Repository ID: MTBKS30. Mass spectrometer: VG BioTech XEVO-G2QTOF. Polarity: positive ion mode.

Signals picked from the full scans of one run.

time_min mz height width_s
6.79 558.245 2.0e2 4
6.79 528.182 2.0e2 4
6.79 113.015 1.9e2 3
6.80 423.291 4.5e2 4
6.80 327.230 2.2e2 3
6.80 158.001 1.9e2 5
6.80 598.277 1.1e2 4
6.80 483.236 1.1e2 6
6.83 295.227 5.1e2 2
6.83 491.168 2.0e2 6
6.83 604.364 1.4e2 3
6.83 510.184 4.3e2 4
6.83 565.225 4.1e2 3
6.83 607.151 2.5e2 3
6.83 511.194 2.4e2 3
6.83 604.346 1.4e2 3
6.83 309.209 1.3e2 8
6.83 148.058 1.1e2 2
6.83 421.241 4.9e2 1
6.83 184.988 2.5e2 4
6.83 277.217 2.4e2 6
6.83 188.960 2.0e2 3
6.83 627.381 1.5e2 4
6.83 648.194 1.2e2 2
6.84 393.242 2.5e2 3
6.84 156.990 1.4e2 3
6.84 147.934 1.4e2 2
6.84 199.169 1.1e2 4
6.84 607.158 4.6e2 4
6.84 295.231 4.5e2 2
6.84 566.225 2.4e2 3
6.84 569.181 2.1e2 3
6.84 176.093 1.7e2 2
6.84 528.205 1.5e2 3
6.84 293.209 1.5e2 5
6.85 586.221 5.3e2 5
6.85 614.271 1.8e2 3
6.85 608.170 1.6e2 2
6.85 498.222 1.1e2 2
6.85 369.203 2.3e2 3
